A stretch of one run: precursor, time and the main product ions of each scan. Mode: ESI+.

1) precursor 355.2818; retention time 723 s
> 355.2827|100
> 341.4208|5
> 285.0107|10
> 276.2755|6
> 135.0139|5
> 114.0738|6
> 101.9709|4
> 91.0577|18
> 73.0474|8
> 64.9781|6

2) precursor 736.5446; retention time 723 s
> 607.3956|5
> 551.3273|6
> 495.2644|14
> 439.2050|5
> 226.9520|5
> 223.7624|5
> 90.9770|8
> 74.0971|100
> 64.9782|4
> 57.0706|11

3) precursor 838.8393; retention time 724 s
> 430.9151|6
> 362.9258|16
> 303.3285|4
> 294.9390|6
> 226.9516|100
> 158.9642|54
> 90.9772|48

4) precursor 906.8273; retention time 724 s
> 430.9151|8
> 362.9256|18
> 303.3311|2
> 294.9390|6
> 226.9516|100
> 158.9642|48
> 90.9772|44

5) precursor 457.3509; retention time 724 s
> 457.3528|100
> 364.7152|6
> 303.3203|6
> 231.9846|6
> 218.1172|23
> 170.1459|7
> 160.2107|5
> 74.0972|5

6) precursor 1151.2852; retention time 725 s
> 1151.2839|100
> 1131.4611|6
> 840.1584|5
> 390.1722|6
> 351.1120|5
> 226.9515|10
> 218.2671|26
> 158.9636|12
> 129.9879|7
> 90.9771|7

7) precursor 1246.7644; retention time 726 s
> 566.8912|3
> 536.7404|2
> 498.9001|9
> 430.9141|23
> 362.9261|26
> 294.9385|5
> 226.9516|100
> 223.8403|4
> 158.9640|31
> 90.9772|18

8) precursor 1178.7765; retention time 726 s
> 855.7192|2
> 566.8865|3
> 498.9001|6
> 430.9138|28
> 362.9256|26
> 294.9392|5
> 226.9516|100
> 158.9642|37
> 90.9771|24

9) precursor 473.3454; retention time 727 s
> 473.3457|100
> 206.8606|4
> 192.8382|4
> 132.9874|10
> 74.0972|11
> 64.9781|13

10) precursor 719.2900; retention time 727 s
> 719.2891|49
> 660.2773|95
> 659.2662|44
> 574.2410|100
> 573.2309|38
> 504.1605|13
> 446.1180|17
> 417.1173|18
> 296.0522|28
> 295.0445|21

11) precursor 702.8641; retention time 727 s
> 362.9259|6
> 294.9395|2
> 226.9516|100
> 158.9643|57
> 90.9772|68

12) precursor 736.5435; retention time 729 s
> 551.3241|7
> 495.2663|10
> 303.3151|5
> 226.9520|13
> 218.8009|18
> 158.9640|7
> 90.9773|9
> 74.0970|100
> 64.9781|5
> 57.0706|12

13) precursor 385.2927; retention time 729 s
> 385.2926|100
> 334.8457|5
> 303.3183|7
> 129.8461|4
> 74.0971|7
> 56.0290|4

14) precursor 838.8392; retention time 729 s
> 430.9128|5
> 362.9262|18
> 303.3373|3
> 294.9392|5
> 226.9516|100
> 158.9642|55
> 90.9772|50

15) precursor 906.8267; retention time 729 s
> 430.9135|8
> 362.9264|22
> 294.9391|5
> 226.9516|100
> 158.9642|48
> 90.9772|43

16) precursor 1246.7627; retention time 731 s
> 1032.5676|2
> 566.8901|3
> 498.8999|11
> 430.9131|29
> 362.9265|30
> 294.9394|4
> 226.9516|100
> 223.7785|3
> 158.9641|29
> 90.9772|16

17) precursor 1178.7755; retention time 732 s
> 566.8889|4
> 498.9027|8
> 430.9139|33
> 362.9257|30
> 294.9390|6
> 226.9516|100
> 226.9138|2
> 158.9642|39
> 90.9771|23

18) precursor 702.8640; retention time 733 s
> 362.9254|5
> 294.9389|2
> 226.9516|100
> 158.9642|57
> 90.9771|69

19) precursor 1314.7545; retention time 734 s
> 634.8738|4
> 566.8882|9
> 498.9003|10
> 430.9143|35
> 362.9265|34
> 303.3323|3
> 294.9385|5
> 226.9516|100
> 158.9642|34
> 90.9772|21

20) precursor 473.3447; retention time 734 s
> 473.3449|100
> 136.8543|5
> 132.9869|13
> 95.0673|4
> 90.9767|6
> 65.9623|5
> 64.9779|12

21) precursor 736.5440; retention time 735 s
> 551.3405|7
> 495.2640|8
> 226.9528|12
> 219.0197|9
> 218.9935|13
> 158.9651|11
> 90.9775|16
> 74.0971|100
> 64.9781|6
> 57.0706|13

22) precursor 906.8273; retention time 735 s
> 430.9134|9
> 362.9266|19
> 294.9398|5
> 226.9516|100
> 158.9642|47
> 90.9772|46

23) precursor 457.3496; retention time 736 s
> 457.3515|100
> 303.3177|15
> 220.8582|4
> 184.8896|6
> 103.0880|4
> 57.9122|4

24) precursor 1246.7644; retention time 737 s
> 566.8873|4
> 498.8996|10
> 430.9141|29
> 362.9258|24
> 303.3165|4
> 294.9391|5
> 226.9516|100
> 226.9258|4
> 158.9640|31
> 90.9771|19

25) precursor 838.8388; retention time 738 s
> 430.9135|5
> 362.9264|17
> 294.9390|5
> 226.9516|100
> 158.9642|50
> 90.9771|48

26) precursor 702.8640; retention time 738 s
> 362.9272|5
> 226.9516|100
> 158.9642|59
> 90.9772|70

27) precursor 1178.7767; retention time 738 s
> 566.8831|3
> 498.8988|6
> 430.9143|28
> 362.9263|29
> 294.9395|5
> 226.9516|100
> 158.9642|39
> 90.9773|25

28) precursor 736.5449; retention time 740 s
> 495.2672|7
> 303.3440|7
> 226.9521|8
> 217.7885|18
> 217.7630|13
> 165.1220|6
> 158.9641|6
> 90.9773|16
> 74.0971|100
> 57.0706|10

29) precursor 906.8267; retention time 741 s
> 430.9138|8
> 362.9264|19
> 294.9379|4
> 226.9516|100
> 158.9641|48
> 90.9772|41

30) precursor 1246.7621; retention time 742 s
> 566.8887|4
> 498.9013|11
> 430.9133|32
> 362.9255|29
> 303.3294|3
> 294.9391|6
> 226.9516|100
> 216.7930|11
> 158.9642|31
> 90.9771|22

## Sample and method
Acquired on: Q Exactive HF
Study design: A mixture of natural product standards was analysed with three acquisition modes: data-dependent MS/MS, data-independent (SWATH) and all-ion fragmentation. The design compares acquisition methods with triplicate injections.
Preparation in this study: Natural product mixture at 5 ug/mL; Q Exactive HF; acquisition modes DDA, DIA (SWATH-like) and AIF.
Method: data-dependent acquisition (DDA), Q Exactive HF
Material: mixture of natural product standards
Run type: standard
Dose: 5 ug/mL
Data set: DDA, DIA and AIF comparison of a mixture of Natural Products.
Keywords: DDA MS/MS, DIA, AIF, Natural Products
